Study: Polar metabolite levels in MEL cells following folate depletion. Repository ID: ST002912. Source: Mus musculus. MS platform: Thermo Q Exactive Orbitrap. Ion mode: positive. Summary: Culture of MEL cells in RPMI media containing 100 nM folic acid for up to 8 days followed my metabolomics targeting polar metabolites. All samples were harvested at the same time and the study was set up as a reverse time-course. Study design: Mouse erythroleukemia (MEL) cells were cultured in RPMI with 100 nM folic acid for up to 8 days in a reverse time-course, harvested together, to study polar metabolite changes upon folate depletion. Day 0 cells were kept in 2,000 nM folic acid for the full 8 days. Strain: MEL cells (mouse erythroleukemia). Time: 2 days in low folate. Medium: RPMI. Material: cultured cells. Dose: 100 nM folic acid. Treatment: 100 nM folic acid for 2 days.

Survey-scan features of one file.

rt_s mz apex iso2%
194 319.128 3.4e5 -
194 233.185 3.1e5 -
194 144.065 3.1e5 -
194 170.117 2.9e5 -
194 203.139 1.8e5 -
194 399.027 7.0e4 -
196 161.092 6.5e5 -
196 239.175 2.0e5 -
196 247.166 7.1e4 -
196 240.180 6.8e4 -
196 153.113 6.8e4 -
197 139.018 2.2e5 -
197 270.154 8.2e4 -
197 168.113 8.1e4 -
198 148.043 4.0e5 -
198 157.028 2.2e5 -
198 161.050 1.1e5 -
198 163.098 1.0e5 -
198 119.081 6.8e4 -
200 180.044 1.5e5 -
200 137.082 1.4e5 -
200 259.128 1.1e5 -
201 198.055 1.7e5 -
201 284.233 1.4e5 -
201 281.295 1.2e5 -
201 179.060 9.9e4 -
201 206.048 8.9e4 -
203 263.139 1.1e5 -
203 550.628 7.3e4 -
204 229.235 8.0e4 -
206 126.066 7.7e4 -
206 169.058 7.7e4 -
207 815.634 8.3e4 -
207 235.913 8.0e4 -
209 147.076 8.4e5 -
209 228.232 4.8e5 -
209 125.107 1.0e5 -
209 212.149 9.3e4 -
209 775.601 7.3e4 -
209 81.394 7.2e4 -
209 795.605 7.2e4 -
209 300.091 6.8e4 -
209 394.134 1.1e5 -
210 185.092 5.9e5 -
210 812.670 7.5e4 -
212 142.620 1.4e5 -
213 233.914 1.1e5 -
213 151.012 1.1e5 -
213 724.526 7.1e4 -
215 145.097 1.8e5 -
215 378.149 1.6e5 -
215 210.079 1.4e5 -
215 170.073 1.3e5 -
215 233.149 1.3e5 -
215 399.127 1.0e5 -
215 117.066 9.7e4 -
215 230.158 9.2e4 -
215 167.093 8.0e4 -
215 163.098 7.7e4 -
215 98.096 7.7e4 -
215 209.102 7.5e4 -
216 137.046 8.2e5 -
216 100.039 4.9e5 -
216 85.076 4.0e5 -
216 245.222 1.1e5 -
216 78.956 9.3e4 -
216 355.116 7.6e4 -
217 377.145 8.6e5 -
217 229.154 6.4e5 -
217 283.103 4.4e5 -
217 273.045 1.7e5 -
217 317.113 1.5e5 -
217 328.161 1.5e5 -
217 344.181 1.3e5 -
217 173.038 1.1e5 -
217 389.239 1.0e5 -
217 800.614 8.9e4 -
217 255.137 8.5e4 -
217 750.540 7.2e4 -
217 100.112 7.0e4 -
219 170.073 2.7e5 -
219 121.039 2.1e5 -
219 289.019 7.6e4 -
220 113.071 6.5e5 -
220 113.034 1.9e5 -
220 304.259 1.3e5 -
220 119.126 1.1e5 -
220 211.169 7.1e4 -
222 139.050 3.2e5 -
222 134.060 1.6e5 -
222 196.077 1.5e5 -
222 171.078 1.3e5 -
222 167.081 1.2e5 -
222 648.461 7.1e4 -
223 146.027 3.2e5 -
223 116.070 1.2e5 -
223 274.257 1.1e5 -
223 248.237 1.1e5 -
223 137.071 8.9e4 -
223 124.076 8.2e4 -
223 211.200 7.4e4 -
223 785.650 7.1e4 -
223 358.222 6.9e4 -
225 128.953 3.6e5 -
225 144.927 2.4e5 -
225 709.515 1.9e5 -
225 130.059 1.3e5 -
225 312.130 1.3e5 -
226 242.096 8.4e4 -
226 159.168 7.9e4 -
228 150.055 5.5e5 -
229 241.093 6.4e5 -
231 208.064 8.7e4 -
231 209.102 8.2e4 -
231 648.461 7.2e4 -
231 154.134 7.2e4 -
232 217.064 1.6e5 -
232 136.087 1.0e5 -
232 181.108 8.0e4 -
232 149.082 7.8e4 -
232 154.097 7.0e4 -
232 300.155 6.9e4 -
233 172.115 4.9e5 -
233 238.093 2.7e5 -
233 124.039 2.5e5 -
233 146.165 1.3e5 -
233 269.160 1.1e5 -
233 164.092 1.0e5 -
233 151.116 7.5e4 -
233 184.133 7.3e4 -
239 245.113 1.5e5 -
239 211.169 6.9e4 -
241 262.201 7.9e4 -
241 272.124 7.8e4 -
241 274.139 2.2e5 -
241 357.213 8.5e4 -
242 416.050 8.7e4 -
244 229.097 4.8e5 -
244 233.914 6.8e4 -
245 319.197 3.5e5 -
245 119.085 7.8e4 -
245 74.060 7.3e4 -
247 251.077 3.6e5 -
248 296.135 1.6e5 -
251 112.050 3.0e5 -
251 189.123 2.8e5 -
251 157.170 2.0e5 -
251 219.134 1.7e5 -
251 349.208 1.2e5 -
251 227.102 1.0e5 -
251 112.095 1.0e5 -
251 103.955 9.1e4 -
251 211.200 8.1e4 -
251 265.147 8.0e4 -
251 155.118 7.7e4 -
251 180.102 7.6e4 -
251 184.133 7.4e4 -
251 383.228 7.0e4 -
252 248.160 8.9e5 -
252 203.102 8.5e5 -
252 258.108 5.2e5 -
252 137.082 3.6e5 -
252 163.098 1.9e5 -
252 156.077 1.3e5 -
252 170.092 1.3e5 -
252 242.222 1.1e5 -
252 139.086 9.8e4 -
252 304.150 9.6e4 -
252 138.066 9.2e4 -
252 188.092 9.1e4 -
252 150.102 9.0e4 -
252 172.097 7.6e4 -
252 163.133 7.4e4 -
252 216.123 7.3e4 -
252 115.086 6.9e4 -
254 156.138 6.8e4 -
255 264.144 5.7e5 -
255 180.086 2.7e5 -
255 186.196 6.8e4 -
257 288.082 1.9e5 -
257 228.123 7.9e4 -
258 85.076 3.9e5 -
258 98.071 3.2e5 -
258 367.161 1.5e5 -
258 246.133 1.3e5 -
258 149.082 9.8e4 -
258 150.103 9.3e4 -
258 114.055 7.6e4 -
258 126.066 7.4e4 -
258 189.113 6.8e4 -
259 333.129 8.2e4 -
260 167.093 7.2e4 -
261 141.066 8.1e4 -
263 155.081 4.9e5 -
263 174.076 2.7e5 -
263 88.021 1.5e5 -
264 180.065 5.0e5 -
264 175.107 2.1e5 -
264 130.050 2.0e5 -
264 112.039 8.3e4 -
266 429.278 8.2e4 -
266 731.541 7.7e4 -
266 148.982 7.6e4 -
266 570.457 7.5e4 -
267 409.183 1.6e5 -
267 184.097 1.2e5 -
268 112.087 5.0e5 -
268 73.076 4.8e5 -
268 191.048 4.8e5 -
268 137.082 4.3e5 -
268 140.082 4.0e5 -
268 125.082 3.3e5 -
268 708.511 3.2e5 -
268 122.071 3.0e5 -
268 136.087 2.3e5 -
268 154.097 2.2e5 -
268 166.097 2.1e5 -
268 207.124 1.9e5 -
268 144.113 1.7e5 -
268 246.114 1.4e5 -
268 258.073 1.3e5 -
268 139.098 1.3e5 -
268 138.102 1.3e5 -
268 223.107 1.2e5 -
268 152.082 1.2e5 -
268 260.160 1.2e5 -
268 178.053 1.1e5 -
268 247.166 1.1e5 -
268 153.113 1.1e5 -
268 177.113 9.8e4 -
268 126.066 9.4e4 -
268 217.082 9.3e4 -
268 174.998 9.2e4 -
268 179.129 7.5e4 -
268 264.081 7.5e4 -
268 195.088 7.1e4 -
270 290.153 9.0e5 -
270 298.114 5.6e5 -
270 138.034 4.2e5 -
270 202.107 3.4e5 -
270 152.057 3.3e5 -
270 353.120 3.2e5 -
270 369.149 2.7e5 -
270 178.072 1.5e5 -
270 291.172 1.4e5 -
270 316.150 1.3e5 -
270 221.115 1.1e5 -
270 90.055 1.0e5 -
270 155.107 1.0e5 -
270 206.066 9.3e4 -
270 250.051 8.3e4 -
270 129.102 8.0e4 -
270 280.162 7.1e4 -
271 101.071 1.8e5 -
271 771.608 7.6e4 -
273 218.138 7.2e5 -
273 196.083 3.8e5 -
273 246.098 3.5e5 -
273 176.037 1.9e5 -
274 227.085 2.3e5 -
274 220.109 2.0e5 -
274 814.630 8.9e4 -
274 111.055 7.1e4 -
276 129.104 5.6e5 -
276 146.117 2.1e5 -
276 282.102 1.6e5 -
276 117.080 1.1e5 -
276 136.023 9.7e4 -
276 184.133 7.0e4 -
277 240.071 2.5e5 -
277 286.139 1.1e5 -
279 139.067 2.4e5 -
279 328.172 1.3e5 -
279 282.150 1.1e5 -
280 210.133 4.8e5 -
280 267.008 3.7e5 -
280 216.142 2.9e5 -
280 116.079 1.6e5 -
280 114.066 1.5e5 -
280 326.145 1.2e5 -
280 163.133 7.6e4 -
280 300.217 7.5e4 -
280 328.150 7.2e4 -
280 258.170 6.9e4 -
281 242.158 5.3e5 -
281 234.982 1.6e5 -
281 162.998 1.5e5 -
281 236.164 8.6e4 -
281 335.116 7.1e4 -
283 118.082 3.0e5 -
283 265.175 2.1e5 -
283 282.982 9.7e4 -
283 125.107 8.5e4 -
283 152.082 7.5e4 -
283 336.195 2.2e5 -
284 334.113 3.8e5 -
284 289.055 3.7e5 -
284 117.088 3.0e5 -
284 361.173 2.9e5 -
284 267.077 1.8e5 -
284 245.026 1.4e5 -
284 324.091 1.2e5 -
284 139.018 8.9e4 -
284 100.112 8.7e4 -
284 198.112 7.5e4 -
284 250.956 7.3e4 -
284 278.170 7.2e4 -
284 306.300 7.1e4 -
284 186.196 7.0e4 -
286 193.083 2.0e5 -
286 361.208 1.4e5 -
286 166.078 1.3e5 -
286 331.197 9.4e4 -
286 678.506 8.3e4 -
286 180.102 7.2e4 -
286 342.227 6.8e4 -
287 227.139 6.6e5 -
287 357.249 3.9e5 -
287 116.071 1.1e5 -
287 70.065 7.8e4 -
289 98.071 1.5e5 -
289 692.558 1.0e5 -
289 138.102 7.2e4 -
289 336.310 7.1e4 -
290 168.090 1.2e5 -
290 707.541 1.1e5 -
290 91.743 1.1e5 -
292 171.103 2.4e5 -
292 247.091 2.1e5 -
292 391.218 1.8e5 -
292 358.201 1.6e5 -
292 245.222 1.4e5 -
292 90.055 1.0e5 -
292 156.138 9.5e4 -
292 411.178 8.9e4 -
292 400.243 8.2e4 -
292 286.117 7.8e4 -
292 262.144 7.2e4 -
292 257.151 7.1e4 -
292 279.093 7.1e4 -
293 143.081 9.1e5 -
293 126.101 8.9e5 -
293 125.071 4.3e5 -
293 111.081 4.1e5 -
293 176.106 3.4e5 -
293 149.060 2.7e5 -
293 210.050 2.4e5 -
293 140.079 2.4e5 -
293 103.054 2.3e5 -
293 131.049 1.2e5 -
293 789.616 1.0e5 -
293 114.073 9.8e4 -
293 180.102 9.5e4 -
293 103.955 8.9e4 -
293 747.572 8.5e4 -
293 157.170 8.1e4 -
293 176.176 7.3e4 -
293 305.171 6.8e4 -
294 229.154 5.2e5 -
294 122.071 3.7e5 -
294 220.077 3.1e5 -
294 140.082 2.9e5 -
294 169.084 2.1e5 -
294 229.199 2.0e5 -
294 178.118 1.9e5 -
294 116.053 1.6e5 -
294 420.201 1.6e5 -
294 410.174 1.5e5 -
294 772.583 1.4e5 -
294 246.134 1.1e5 -
294 780.551 1.0e5 -
294 101.071 1.0e5 -
294 155.107 9.4e4 -
294 811.667 9.2e4 -
294 227.102 8.8e4 -
294 245.059 8.3e4 -
294 70.065 7.7e4 -
294 614.483 7.7e4 -
294 118.065 7.5e4 -
294 203.103 7.2e4 -
296 128.101 7.7e5 -
296 158.090 2.1e5 -
296 167.083 1.6e5 -
296 100.112 7.6e4 -
296 253.979 7.2e4 -
296 414.245 7.0e4 -
296 127.098 6.9e4 -
297 678.505 1.2e5 -
297 232.154 1.0e5 -
297 83.060 9.6e4 -
297 718.538 8.6e4 -
297 806.567 8.2e4 -
297 198.095 7.2e4 -
299 570.457 1.0e5 -
299 148.025 8.1e4 -
299 219.134 7.6e4 -
299 421.335 7.6e4 -
299 184.133 7.0e4 -
300 417.040 1.4e5 -
300 809.587 9.7e4 -
